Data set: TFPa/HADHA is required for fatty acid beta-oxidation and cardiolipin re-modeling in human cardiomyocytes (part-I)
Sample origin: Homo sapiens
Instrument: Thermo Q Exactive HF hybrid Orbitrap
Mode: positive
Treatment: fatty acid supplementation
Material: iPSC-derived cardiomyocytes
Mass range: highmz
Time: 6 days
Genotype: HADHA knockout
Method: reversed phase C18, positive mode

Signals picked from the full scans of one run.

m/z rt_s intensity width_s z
1673.0820 273 4.8e4 2 1
1581.5913 273 4.8e4 2 -
1405.9180 273 4.7e4 2 2
1703.0382 273 4.6e4 4 -
1420.5468 273 4.0e4 3 1
1641.0794 273 3.9e4 2 -
1283.2746 273 4.1e4 2 1
1708.0593 273 4.0e4 1 1
1259.3240 273 5.2e4 2 2
1253.2941 273 4.4e4 3 -
1576.6118 273 3.8e4 1 -
1677.0843 273 3.8e4 2 -
1714.1093 274 1.3e5 2 -
1406.9229 274 7.7e4 2 1
1687.0713 274 7.2e4 3 -
1206.7391 274 6.8e4 3 -
1711.9794 274 5.3e4 2 1
1224.3153 274 5.2e4 2 2
1663.0685 274 4.9e4 2 -
1266.8034 274 4.9e4 2 2
1219.7017 274 4.3e4 2 -
1255.3007 274 4.2e4 2 1
1694.1144 274 3.9e4 2 -
1651.0799 274 4.7e4 1 -
1227.7201 274 4.4e4 3 -
1692.1206 274 1.7e5 2 -
1646.0849 274 8.0e4 3 1
1665.0815 274 6.3e4 3 -
1258.8146 274 5.4e4 2 1
1719.9957 274 4.8e4 1 1
1672.0835 274 4.4e4 2 -
1261.2732 274 4.0e4 1 2
1700.0582 274 3.8e4 2 -
1688.9674 274 3.8e4 1 -
1706.0729 274 1.0e5 2 1
1669.1176 274 9.3e4 3 -
1660.0401 274 8.1e4 2 1
1631.0475 274 6.8e4 1 1
1665.5566 274 6.4e4 1 -
1582.5995 274 6.0e4 2 1
1657.0512 274 6.0e4 2 -
1229.2890 274 6.0e4 2 2
1593.5913 274 5.9e4 2 1
1728.0614 274 5.8e4 1 1
1631.5606 274 5.5e4 2 1
1683.0586 274 5.3e4 2 -
1623.5688 274 5.2e4 1 2
1612.0243 274 5.1e4 1 1
1723.9924 274 5.0e4 2 1
1210.2961 274 5.0e4 1 2
1620.5661 274 4.9e4 2 1
1713.9828 274 4.9e4 2 -
1651.5533 274 4.7e4 1 1
1607.5695 274 4.7e4 1 -
1675.0995 274 4.3e4 1 1
1638.5529 274 4.3e4 1 -
1565.3168 274 4.2e4 2 -
1705.0583 274 4.2e4 2 -
1202.8179 274 4.1e4 1 2
1413.3959 274 4.1e4 1 2
1611.5706 274 4.0e4 2 -
1282.2695 274 4.0e4 2 -
1660.5381 274 4.0e4 2 2
1715.9817 274 4.0e4 3 1
1216.2812 274 3.9e4 2 -
1264.2970 274 3.9e4 2 -
1266.3024 274 3.8e4 2 -
1684.0926 274 1.2e5 3 1
1593.0573 274 6.6e4 1 -
1590.5837 274 6.5e4 1 1
1728.0472 274 6.0e4 3 1
1992.8405 274 5.8e4 2 1
1623.0750 274 5.7e4 2 1
1609.5575 274 5.4e4 2 -
1600.5695 274 4.4e4 2 -
1986.3164 274 4.1e4 3 1
1614.5586 274 4.1e4 1 2
1241.2886 274 4.1e4 3 -
1662.5600 274 3.8e4 2 -
1990.8439 274 3.8e4 2 -
1601.5750 275 8.5e4 1 1
1609.0537 275 5.9e4 2 -
1978.2737 275 5.8e4 2 1
1597.5640 275 4.2e4 2 2
1594.0541 275 3.7e5 2 1
1616.0345 275 2.3e5 2 1
1569.0622 275 1.9e5 3 1
1611.0243 275 6.1e4 1 -
1553.0788 275 3.7e5 3 1
1547.0860 275 3.6e5 2 1
1546.0788 275 2.0e5 2 -
1562.5802 275 1.2e5 2 -
1957.8351 275 5.5e4 2 -
1505.0823 276 3.3e5 2 1
1521.0740 276 2.4e5 5 -
1517.0607 276 2.4e5 2 1
1874.8688 276 1.9e5 2 1
1499.0888 276 1.8e5 6 -
1522.5798 276 1.8e5 2 -
1866.3738 276 1.6e5 3 -
1527.0607 276 1.6e5 2 1
1873.3625 276 1.3e5 2 2
1511.5884 276 1.3e5 3 -
1875.3673 276 1.2e5 5 -
1542.0488 276 1.2e5 2 -
1519.5706 276 1.1e5 2 2
1503.5865 276 9.8e4 2 -
1545.0659 276 8.7e4 3 -
1615.1457 276 8.0e4 6 -
1563.1090 276 2.3e5 8 -
1852.8775 276 2.2e5 5 1
1857.3664 276 1.8e5 4 1
1501.5881 276 1.6e5 3 -
1842.3853 276 1.6e5 4 2
1421.1032 276 1.6e5 2 1
1490.5898 276 1.4e5 4 2
1862.8702 276 1.2e5 4 1
1862.3700 276 1.2e5 3 -
1866.8714 276 1.2e5 3 -
1495.0422 276 1.2e5 3 -
1882.8664 276 9.5e4 3 -
1879.8577 276 7.6e4 8 -
1890.8599 276 6.0e4 6 -
1406.4010 277 2.5e5 4 1
1836.3802 277 2.4e5 3 1
1832.8797 277 1.8e5 4 2
1849.3782 277 1.7e5 3 1
1821.3780 277 1.7e5 3 2
1487.5882 277 1.5e5 4 -
1819.3963 277 1.5e5 4 -
1776.3938 277 1.5e5 3 2
1819.8874 277 1.4e5 3 -
1846.3729 277 1.3e5 3 2
1478.5892 277 1.2e5 3 -
1496.5856 277 1.2e5 6 -
1446.5859 277 1.1e5 3 -
1499.5915 277 1.1e5 3 -
1839.3743 277 1.1e5 4 -
1915.8326 277 1.1e5 5 -
1839.8753 277 9.8e4 4 2
1472.1048 277 3.7e5 5 1
1590.1347 277 3.2e5 4 1
1757.4223 277 2.8e5 2 2
1662.9805 277 2.7e5 3 -
1468.6168 277 2.6e5 4 -
1472.5994 277 2.5e5 5 2
1794.8989 277 2.4e5 2 2
1836.8822 277 2.1e5 4 1
1485.5920 277 2.1e5 4 -
1663.3128 277 1.8e5 3 -
1803.3920 277 1.7e5 2 2
1855.8772 277 1.7e5 5 1
1793.3925 277 1.7e5 3 2
1469.5922 277 1.7e5 4 2
1871.8767 277 1.6e5 5 -
1783.9068 277 1.5e5 3 2
1480.5919 277 1.4e5 5 1
1896.8526 277 1.3e5 5 1
1801.3932 277 1.3e5 3 -
1493.1137 278 3.5e5 4 1
1443.6200 278 3.3e5 4 2
1462.6036 278 2.6e5 3 1
1534.0933 278 2.5e5 3 -
1481.5996 278 2.4e5 3 -
1425.1199 278 2.3e5 3 2
1785.9032 278 2.3e5 3 1
1928.8223 278 2.1e5 2 -
1832.3882 278 2.1e5 4 1
1448.6071 278 1.7e5 3 -
1897.5043 278 1.7e5 2 -
1451.6083 278 1.6e5 4 2
1441.6073 278 1.6e5 3 1
1663.6494 278 1.6e5 3 -
1841.8832 278 1.4e5 4 -
1424.1490 278 1.4e5 3 -
1516.1050 278 3.0e5 4 -
1848.8821 278 1.6e5 5 1
1820.8782 278 1.5e5 4 1
1798.8850 278 1.3e5 3 2
1612.1143 279 2.0e5 5 1
1861.3793 279 1.6e5 3 -
1833.8806 279 1.6e5 4 2
1502.5885 279 1.6e5 3 -
1818.8889 279 1.3e5 4 -
1869.3692 279 1.3e5 4 1
1486.5905 279 1.3e5 4 -
1844.8823 279 1.2e5 5 1
1869.8797 279 1.1e5 4 2
1880.3629 279 1.0e5 5 -
1872.3805 279 1.0e5 2 -
1845.3842 279 1.0e5 4 2
1532.5841 279 9.7e4 3 -
1872.8713 279 9.1e4 5 -
1934.8368 279 9.1e4 5 -
1895.8656 279 8.3e4 5 -
1547.5738 279 7.7e4 6 -
1586.1003 279 3.3e5 3 1
1518.0976 279 2.2e5 2 2
1608.0802 279 1.9e5 2 1
1495.1202 279 1.9e5 3 -
